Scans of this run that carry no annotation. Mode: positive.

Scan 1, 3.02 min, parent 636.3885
m/e       I(rel)
87.043    95
89.059    824
131.069   64
133.085   1000
134.088   74
175.095   107
177.111   681
178.115   64
221.138   234
265.164   161
309.191   125
353.217   86
397.243   73
636.388   575

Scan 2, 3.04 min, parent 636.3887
m/e       I(rel)
87.043    123
89.058    892
131.069   93
133.085   1000
175.095   126
177.111   561
221.138   264
265.164   153
309.188   89
327.197   55
353.213   78
397.245   73
591.356   74
636.388   564

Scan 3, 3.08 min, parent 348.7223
m/e       I(rel)
80.054    97
87.043    69
89.059    904
102.067   134
124.080   170
133.085   1000
146.093   109
155.098   336
166.089   63
177.112   667
199.125   214
221.138   211
243.151   114
340.210   175

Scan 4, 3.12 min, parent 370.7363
m/e       I(rel)
80.054    62
89.059    1000
102.067   115
124.081   99
131.067   69
133.085   866
146.093   85
155.099   222
177.111   520
199.126   144
221.138   264
243.151   80
265.165   63
362.221   197

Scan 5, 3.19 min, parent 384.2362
m/e       I(rel)
80.054    142
87.042    86
89.058    1000
102.067   203
107.069   43
124.080   144
133.085   729
146.093   90
155.099   219
164.102   39
168.107   36
177.111   445
199.124   136
221.139   108

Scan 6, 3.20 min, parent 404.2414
m/e       I(rel)
89.059    1000
133.085   708
144.076   285
166.090   439
177.112   409
188.102   319
210.116   271
221.137   124
232.130   160
254.142   126
384.735   200
385.239   114
395.227   521
395.728   239

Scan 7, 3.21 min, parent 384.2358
m/e       I(rel)
80.054    121
87.041    75
89.058    952
102.066   203
111.073   70
124.079   225
133.085   1000
146.094   86
155.097   231
164.103   45
168.105   47
177.110   400
199.125   133
221.138   139

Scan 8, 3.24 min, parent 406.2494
m/e       I(rel)
80.053    91
87.043    76
89.058    914
102.066   198
124.080   194
133.085   1000
134.088   51
146.093   139
155.099   326
164.104   54
177.112   521
199.126   139
221.137   155
265.161   46

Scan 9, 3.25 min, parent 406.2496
m/e       I(rel)
80.054    153
87.042    102
89.058    917
90.062    53
102.067   203
117.091   52
124.080   130
133.085   1000
146.094   145
155.099   314
164.104   95
177.111   530
199.126   161
221.138   201

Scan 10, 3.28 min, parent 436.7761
m/e       I(rel)
87.042    90
89.059    890
102.067   70
124.080   91
133.085   1000
134.087   82
155.099   209
177.111   757
199.126   272
221.139   462
243.152   155
265.164   112
428.263   247
435.221   88

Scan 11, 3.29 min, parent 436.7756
m/e       I(rel)
87.043    96
89.059    908
124.079   78
133.085   1000
155.099   220
166.090   65
175.095   66
177.111   663
199.124   311
221.138   366
243.153   154
265.165   125
428.264   167
428.764   70

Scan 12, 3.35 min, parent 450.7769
m/e       I(rel)
80.053    76
87.043    138
89.059    833
102.068   89
124.080   189
133.085   1000
134.087   60
146.095   72
155.099   175
164.104   52
175.096   63
177.111   535
199.126   175
221.139   192

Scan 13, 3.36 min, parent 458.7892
m/e       I(rel)
80.055    62
87.043    111
89.059    713
103.037   98
124.080   79
133.085   1000
155.098   126
177.111   676
199.125   213
221.137   330
243.151   154
265.163   94
309.188   72
450.275   116

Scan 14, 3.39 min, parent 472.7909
m/e       I(rel)
89.058    879
90.063    75
102.068   100
117.090   60
124.081   161
133.085   1000
134.089   92
146.095   130
155.099   229
177.111   623
178.117   64
199.125   234
221.137   264
243.149   89

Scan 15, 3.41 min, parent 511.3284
m/e       I(rel)
89.058    898
133.085   1000
177.112   696
188.104   214
199.124   157
221.138   380
232.131   170
243.152   175
494.302   513
494.807   196
502.815   831
503.315   574
505.293   419
511.331   233

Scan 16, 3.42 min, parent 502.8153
m/e       I(rel)
87.042    83
89.058    904
124.081   137
133.085   1000
155.098   144
177.111   591
188.101   87
199.125   279
221.138   413
243.152   141
265.166   138
494.302   89
501.258   88
502.818   101

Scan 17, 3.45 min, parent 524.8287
m/e       I(rel)
87.043    122
89.058    910
131.069   83
133.085   1000
155.099   108
166.089   90
177.111   695
199.125   225
221.139   419
243.150   154
265.164   129
516.319   112
523.269   127
524.828   129

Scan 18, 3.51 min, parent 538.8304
m/e       I(rel)
87.043    53
89.058    723
102.068   80
124.082   94
133.085   1000
134.092   56
155.099   205
175.094   66
177.112   470
199.125   329
221.139   241
243.152   122
309.191   73
532.321   93

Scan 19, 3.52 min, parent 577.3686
m/e       I(rel)
89.059    626
133.085   759
177.111   451
210.116   114
221.137   269
243.150   150
265.164   130
560.342   200
568.856   1000
569.357   622
569.862   166
571.331   340
571.831   152
577.368   717

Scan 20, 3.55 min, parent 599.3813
m/e       I(rel)
89.058    577
133.085   757
134.089   103
177.112   368
221.137   174
295.692   85
582.354   109
582.857   85
590.869   1000
591.371   525
591.872   160
593.344   405
593.849   196
599.382   811

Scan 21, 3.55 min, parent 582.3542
m/e       I(rel)
87.044    125
89.058    900
133.085   1000
155.098   157
166.092   124
177.112   740
199.125   217
221.138   312
243.151   164
265.162   230
571.334   164
571.833   157
579.842   214
580.349   197

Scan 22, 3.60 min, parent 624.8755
m/e       I(rel)
89.059    254
133.085   295
177.112   155
221.137   83
540.002   59
612.880   146
613.383   169
615.358   86
621.397   134
621.899   187
622.029   1000
622.397   69
623.032   203
624.869   78

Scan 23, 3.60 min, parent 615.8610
m/e       I(rel)
87.042    132
89.059    722
133.086   1000
134.089   113
155.101   125
166.088   79
177.112   568
188.104   108
199.125   176
221.138   252
243.152   140
265.165   180
612.885   232
613.378   134

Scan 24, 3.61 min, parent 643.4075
m/e       I(rel)
89.058    469
133.085   573
177.111   339
221.136   96
265.162   99
295.690   71
626.380   103
634.894   824
635.395   467
635.899   144
636.397   85
637.374   200
637.873   83
643.409   1000

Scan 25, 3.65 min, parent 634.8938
m/e       I(rel)
87.043    230
89.059    1000
133.085   963
134.090   217
144.078   217
177.113   766
201.111   459
221.137   464
243.154   338
245.139   221
626.887   231
632.389   457
633.378   197
634.891   250

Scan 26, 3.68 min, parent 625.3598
m/e       I(rel)
243.940   49
343.167   79
344.173   155
345.173   48
468.249   299
469.254   92
477.989   47
488.342   51
540.003   64
593.334   246
594.338   68
622.028   1000
623.032   270
625.357   218

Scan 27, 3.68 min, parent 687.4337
m/e       I(rel)
89.058    505
124.082   92
133.086   595
175.099   69
177.111   376
221.139   188
678.919   394
679.422   393
679.933   166
680.431   94
680.935   69
681.399   117
681.886   82
687.438   1000

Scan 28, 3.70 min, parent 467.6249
m/e       I(rel)
89.058    440
102.067   86
133.084   491
146.092   66
155.098   110
177.112   314
188.102   90
199.125   116
215.128   1000
221.136   95
259.152   79
303.180   80
435.260   234
453.271   187

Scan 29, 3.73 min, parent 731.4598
m/e       I(rel)
87.045    50
89.058    295
133.085   404
166.089   56
177.111   99
221.136   73
342.190   57
722.943   411
723.446   282
723.952   68
725.434   174
725.935   64
728.407   52
731.463   1000

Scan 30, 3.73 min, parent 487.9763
m/e       I(rel)
80.055    96
89.058    1000
133.086   742
146.095   79
155.099   146
166.090   96
177.110   399
178.116   80
199.123   191
215.130   78
221.138   376
243.158   88
265.166   83
486.279   96

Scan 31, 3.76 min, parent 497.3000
m/e       I(rel)
80.054    95
89.058    345
102.067   109
133.084   402
155.100   94
166.089   91
177.111   253
215.126   1000
216.129   89
221.136   184
259.152   86
303.180   82
479.285   248
480.286   80

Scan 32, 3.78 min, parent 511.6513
m/e       I(rel)
80.053    66
87.042    54
89.059    308
133.085   288
155.097   56
177.112   234
199.125   72
215.127   1000
216.129   65
221.138   86
259.154   84
303.180   98
479.285   227
497.294   222

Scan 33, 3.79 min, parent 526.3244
m/e       I(rel)
89.059    962
102.067   168
124.080   291
133.085   1000
144.076   170
155.099   272
166.092   225
177.111   637
185.122   228
199.126   188
210.116   188
215.126   648
221.141   318
232.127   181

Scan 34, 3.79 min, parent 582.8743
m/e       I(rel)
89.059    1000
102.070   264
124.081   287
133.085   839
134.088   217
161.115   208
177.110   586
210.124   164
221.141   689
254.143   194
298.166   182
505.345   270
547.337   211
580.342   191

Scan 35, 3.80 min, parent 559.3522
m/e       I(rel)
89.059    74
125.095   31
133.085   96
197.117   47
215.127   1000
216.130   130
259.155   107
303.178   126
347.205   44
523.311   253
524.314   76
541.321   260
542.324   70
559.352   177

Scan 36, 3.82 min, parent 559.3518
m/e       I(rel)
89.059    73
125.094   29
133.086   84
197.117   45
215.127   1000
216.130   110
259.155   132
303.180   107
347.206   43
523.311   198
524.314   57
541.324   213
542.327   92
559.353   151

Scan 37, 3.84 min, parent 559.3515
m/e       I(rel)
89.058    224
124.080   68
133.085   216
177.111   133
215.127   1000
216.131   180
259.151   123
303.180   100
347.209   79
523.310   188
524.315   74
541.323   303
542.324   107
559.354   193

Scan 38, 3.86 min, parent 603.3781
m/e       I(rel)
89.059    63
133.085   80
177.113   42
197.117   34
215.128   1000
216.131   126
259.153   145
303.180   121
347.206   60
567.338   211
568.340   60
585.347   280
586.352   79
603.377   350

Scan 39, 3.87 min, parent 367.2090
m/e       I(rel)
107.084   56
166.082   76
171.111   48
177.126   48
188.000   56
195.127   46
199.134   307
200.137   97
246.133   46
307.190   59
317.110   62
322.129   62
365.207   83
367.209   1000

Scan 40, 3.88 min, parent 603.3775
m/e       I(rel)
89.058    57
133.086   100
177.112   67
197.118   70
215.127   1000
216.132   105
259.153   106
303.180   116
347.204   50
567.335   233
568.338   38
585.349   277
586.354   93
603.377   397

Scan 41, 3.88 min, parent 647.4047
m/e       I(rel)
89.058    114
133.084   62
177.111   49
215.128   1000
216.131   98
241.141   64
259.154   153
303.179   112
347.206   55
611.366   109
612.365   47
629.376   113
630.375   58
647.404   280

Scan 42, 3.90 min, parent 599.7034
m/e       I(rel)
89.059    322
124.081   71
131.067   68
133.085   433
177.110   132
197.117   66
199.122   78
215.128   1000
216.137   73
221.134   110
303.177   109
347.207   75
567.337   182
585.353   162

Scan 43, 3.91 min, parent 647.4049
m/e       I(rel)
89.058    76
125.096   47
133.085   95
197.117   45
215.128   1000
216.132   102
259.153   147
303.180   112
347.208   55
611.363   161
612.364   53
629.377   210
630.379   98
647.405   486

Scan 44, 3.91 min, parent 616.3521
m/e       I(rel)
87.042    278
89.058    667
90.061    172
117.089   176
131.071   182
133.086   908
177.112   442
215.128   1000
221.139   421
243.157   184
265.165   209
613.334   225
613.396   198
616.356   885

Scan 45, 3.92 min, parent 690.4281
m/e       I(rel)
89.059    99
133.084   68
177.111   54
197.118   48
215.127   894
216.131   100
259.154   167
303.179   142
347.204   52
391.236   37
655.388   65
673.402   79
674.411   44
690.428   1000

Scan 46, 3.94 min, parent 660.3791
m/e       I(rel)
89.057    127
133.085   295
185.124   121
199.121   113
215.129   1000
221.139   119
254.154   234
271.156   123
303.180   156
579.343   109
598.363   119
657.347   127
657.388   125
660.380   627

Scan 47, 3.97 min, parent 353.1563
m/e       I(rel)
84.044    74
98.069    82
130.059   105
151.111   126
181.123   72
213.967   91
233.109   76
267.155   97
287.088   72
293.142   118
299.191   89
351.133   95
351.214   107
353.159   1000

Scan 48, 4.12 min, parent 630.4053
m/e       I(rel)
89.056    111
133.086   116
144.077   44
177.112   89
196.137   40
199.132   1000
200.136   130
331.209   77
547.335   59
587.282   49
595.372   140
596.383   83
597.367   49
630.405   886

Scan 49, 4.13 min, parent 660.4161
m/e       I(rel)
89.058    60
133.086   92
177.112   75
211.131   37
229.142   500
230.147   88
253.141   36
273.170   69
317.197   89
361.221   51
625.382   88
643.394   130
644.397   42
660.417   1000

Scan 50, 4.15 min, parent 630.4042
m/e       I(rel)
89.059    47
133.084   156
177.110   51
199.133   1000
200.137   162
201.141   38
285.170   45
287.179   35
375.229   32
547.339   32
595.368   212
596.370   57
597.378   32
630.405   742

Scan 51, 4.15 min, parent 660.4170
m/e       I(rel)
89.058    246
133.083   95
185.116   82
229.142   1000
230.146   174
273.172   192
311.148   54
317.193   122
585.241   55
601.952   54
625.386   140
644.399   63
657.301   70
660.420   840

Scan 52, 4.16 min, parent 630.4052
m/e       I(rel)
87.046    46
89.060    84
133.084   97
177.110   41
199.133   1000
200.136   126
215.131   59
243.153   46
289.151   30
331.208   32
595.369   152
596.372   68
628.395   38
630.405   751

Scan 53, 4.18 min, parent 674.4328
m/e       I(rel)
89.059    84
133.085   85
144.079   47
155.103   30
199.133   1000
200.135   95
215.126   49
221.143   39
285.168   42
639.393   96
640.387   49
671.435   47
672.420   78
674.434   761

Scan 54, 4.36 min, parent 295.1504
m/e       I(rel)
95.083    57
135.114   36
153.128   126
171.137   29
175.113   32
177.046   29
183.084   23
201.131   32
216.136   24
235.132   179
236.129   40
247.106   28
255.125   25
295.152   1000

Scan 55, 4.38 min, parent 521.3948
m/e       I(rel)
130.083   75
147.112   44
177.114   72
214.166   40
321.259   87
339.259   50
422.342   90
485.305   42
485.376   280
486.381   56
503.390   118
504.387   60
519.308   92
521.396   1000

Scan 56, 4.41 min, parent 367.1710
m/e       I(rel)
81.069    42
107.081   47
108.090   41
109.101   55
165.133   39
237.067   43
247.137   50
271.141   47
283.189   41
307.153   66
308.170   64
324.192   44
365.278   39
367.174   1000

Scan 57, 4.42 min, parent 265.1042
m/e       I(rel)
131.087   90
133.064   56
149.129   56
151.066   90
167.108   113
173.151   72
178.070   54
185.103   97
204.093   72
209.132   59
213.006   56
213.982   56
247.084   72
265.104   1000

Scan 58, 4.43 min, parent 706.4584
m/e       I(rel)
87.045    18
89.058    109
133.085   128
143.105   567
144.108   76
177.113   23
187.133   37
243.163   17
684.428   20
689.432   104
690.437   50
703.379   27
704.398   40
706.460   1000

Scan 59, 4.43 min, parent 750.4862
m/e       I(rel)
89.057    90
133.084   104
143.106   848
177.113   49
187.129   27
221.153   26
275.182   40
385.086   28
397.243   28
733.461   85
734.464   39
746.944   42
747.240   40
750.486   1000

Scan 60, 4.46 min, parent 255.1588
m/e       I(rel)
109.098   175
122.108   94
137.097   152
148.042   105
149.133   188
153.071   100
167.147   144
173.093   89
193.155   249
195.135   1000
196.146   263
237.153   111
238.152   94
242.126   89

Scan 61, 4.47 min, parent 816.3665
m/e       I(rel)
81.030    168
193.049   363
237.074   145
281.108   170
313.076   145
385.094   679
429.117   1000
457.397   156
473.144   201
799.335   302
812.413   156
813.461   137
814.387   140
816.361   938

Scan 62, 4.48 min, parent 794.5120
m/e       I(rel)
87.045    96
89.056    124
133.085   193
143.105   833
161.136   70
203.185   89
221.103   97
710.295   73
757.458   99
778.486   94
791.321   177
791.469   217
792.488   142
794.513   1000

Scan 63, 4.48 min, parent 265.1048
m/e       I(rel)
127.076   111
134.977   73
147.113   170
154.078   73
173.154   82
190.946   82
201.210   82
217.959   82
239.086   88
245.146   105
248.288   123
254.157   266
263.161   79
265.104   1000

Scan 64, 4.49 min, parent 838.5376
m/e       I(rel)
117.089   116
133.084   257
143.106   1000
163.060   107
381.158   105
399.280   102
422.159   112
826.444   203
834.502   112
835.322   128
835.980   102
836.293   139
836.493   139
838.541   845

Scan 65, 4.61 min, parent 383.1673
m/e       I(rel)
79.053    19
83.011    9
87.046    9
93.068    20
121.102   120
122.104   10
143.107   15
261.143   11
263.126   29
321.167   40
323.145   115
324.148   30
381.187   233
383.168   1000

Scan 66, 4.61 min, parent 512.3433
m/e       I(rel)
89.057    51
117.071   55
153.131   51
169.122   1000
170.127   171
177.111   96
307.175   56
372.219   52
393.194   48
441.336   55
495.311   319
497.354   50
503.220   47
512.338   255

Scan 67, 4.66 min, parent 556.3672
m/e       I(rel)
89.058    314
117.093   127
169.120   1000
170.125   152
175.135   135
177.114   311
218.089   125
233.176   355
539.332   255
541.340   172
541.392   414
542.413   147
554.338   243
556.369   574

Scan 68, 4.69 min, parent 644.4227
m/e       I(rel)
89.058    130
103.040   85
133.086   132
169.121   1000
170.125   112
171.134   74
177.108   72
213.150   101
221.136   123
505.246   77
627.389   270
628.398   88
641.323   62
644.418   663

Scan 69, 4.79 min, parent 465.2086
m/e       I(rel)
119.086   77
145.102   89
147.114   59
169.123   78
187.149   81
207.135   72
251.046   112
265.180   82
325.202   71
345.167   51
385.217   93
405.188   173
407.194   59
465.210   1000

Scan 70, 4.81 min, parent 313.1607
m/e       I(rel)
81.069    44
97.101    26
116.971   33
133.103   26
144.096   24
145.101   27
175.124   30
187.127   25
194.179   24
237.097   47
253.176   40
274.988   30
311.176   40
313.163   1000

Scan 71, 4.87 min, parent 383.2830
m/e       I(rel)
133.084   12
171.137   1000
172.141   112
173.143   12
365.253   114
366.256   20

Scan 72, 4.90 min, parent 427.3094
m/e       I(rel)
89.059    18
133.085   21
171.137   1000
172.140   111
409.280   159
410.284   42
427.308   20

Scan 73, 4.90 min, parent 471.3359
m/e       I(rel)
89.059    27
133.085   31
171.137   1000
172.140   107
177.112   15
303.215   10
453.306   186
454.311   55
469.206   11
471.335   43

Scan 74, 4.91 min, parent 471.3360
m/e       I(rel)
89.059    30
133.086   27
171.137   1000
172.141   107
177.111   17
303.216   11
453.306   188
454.310   54
471.335   41

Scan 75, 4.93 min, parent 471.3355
m/e       I(rel)
89.059    24
133.085   34
171.137   1000
172.141   112
173.143   11
177.111   15
453.306   195
454.308   53
455.313   11
471.334   38

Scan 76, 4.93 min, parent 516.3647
m/e       I(rel)
89.059    43
133.085   44
171.137   1000
172.141   109
177.111   24
303.216   15
497.332   198
498.336   43
514.358   248
516.363   12

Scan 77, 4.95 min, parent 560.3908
m/e       I(rel)
89.059    44
133.085   53
171.137   1000
172.141   110
177.111   27
215.164   11
221.137   12
303.216   21
541.358   281
542.362   78
543.363   15
558.385   598
560.392   39

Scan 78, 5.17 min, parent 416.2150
m/e       I(rel)
107.086   25
111.043   13
117.071   13
119.084   1000
120.087   122
135.079   164
161.130   16
221.154   29
281.137   39
281.178   30
355.257   14
391.146   31
414.266   37
416.217   24

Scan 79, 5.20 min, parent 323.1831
m/e       I(rel)
81.071    70
95.083    41
107.084   68
123.114   60
125.121   51
149.102   42
155.028   36
181.164   76
205.158   82
221.153   54
263.165   57
313.986   36
321.250   48
323.184   1000

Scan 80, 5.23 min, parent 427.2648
m/e       I(rel)
121.097   17
147.118   16
155.010   24
216.063   69
254.249   80
285.242   1000
286.245   157
365.208   69
366.220   24
405.171   22
408.249   189
409.256   56
425.218   17
427.264   108

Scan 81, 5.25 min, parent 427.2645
m/e       I(rel)
175.146   29
189.129   23
198.054   25
211.208   27
216.065   50
247.169   49
254.244   45
285.242   1000
286.244   159
365.205   85
366.205   30
408.248   143
425.220   28
427.264   112

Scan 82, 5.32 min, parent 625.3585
m/e       I(rel)
245.935   33
247.931   28
289.942   30
295.174   34
313.182   85
331.193   150
331.953   41
332.196   44
393.972   45
477.991   32
540.006   71
558.017   29
622.029   1000
623.032   226

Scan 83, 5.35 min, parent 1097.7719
m/e       I(rel)
195.138   22
215.179   29
229.195   22
247.167   20
321.261   24
339.268   61
357.279   1000
358.282   250
359.287   38
375.289   85
376.292   26
785.594   437
786.596   228
787.596   58

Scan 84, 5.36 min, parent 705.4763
m/e       I(rel)
215.180   42
243.210   29
247.169   37
337.253   70
339.268   59
355.263   196
356.266   36
357.279   1000
358.282   285
359.285   40
373.273   173
374.276   56
375.289   100
376.294   28

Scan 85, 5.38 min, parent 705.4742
m/e       I(rel)
147.116   36
187.148   40
221.156   33
261.184   33
337.252   167
338.257   48
339.266   69
355.263   481
356.266   133
357.278   1000
358.282   271
373.273   397
374.279   114
375.287   87

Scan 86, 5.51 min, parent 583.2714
m/e       I(rel)
131.084   64
145.101   86
171.139   183
201.161   115
227.201   87
401.232   64
403.207   72
461.252   158
463.236   135
521.273   251
522.276   70
523.250   175
581.292   1000
583.274   779

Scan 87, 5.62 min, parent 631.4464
m/e       I(rel)
89.059    45
133.085   57
177.112   31
199.169   1000
200.172   124
201.176   10
221.138   10
243.194   11
331.246   12
613.415   185
614.419   62
615.421   13
631.446   264

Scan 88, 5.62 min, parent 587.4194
m/e       I(rel)
89.059    36
133.085   54
177.110   18
199.169   1000
200.173   130
201.174   12
331.247   10
569.389   153
570.392   48
571.395   13
587.419   136

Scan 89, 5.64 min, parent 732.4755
m/e       I(rel)
103.038   41
133.084   31
147.068   35
171.136   42
177.115   41
181.049   39
199.168   1000
200.171   145
309.219   43
419.185   28
649.447   74
715.445   62
730.530   42
732.476   690

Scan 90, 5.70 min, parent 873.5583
m/e       I(rel)
89.059    148
133.085   237
161.114   42
177.112   129
221.140   53
313.271   39
337.220   42
759.549   56
776.575   1000
777.576   520
778.579   132
781.528   762
782.528   148
869.509   68

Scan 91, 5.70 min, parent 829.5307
m/e       I(rel)
89.058    104
133.084   109
177.110   90
221.136   59
257.247   67
715.536   60
732.546   1000
733.552   391
734.566   63
737.502   763
738.511   139
826.344   54
826.495   46
827.389   58

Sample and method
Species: Homo sapiens
Instrument: maXis impact HD
Preparation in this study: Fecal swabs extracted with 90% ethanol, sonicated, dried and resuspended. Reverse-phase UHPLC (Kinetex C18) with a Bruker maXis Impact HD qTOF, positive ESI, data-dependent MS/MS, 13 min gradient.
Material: stool (fecal swab)
Method: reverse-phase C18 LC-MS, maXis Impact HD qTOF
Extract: 90% ethanol-water
Study: American Gut Phase 1 - Metabolomics
Tags: human, stool, fecal, metabolome
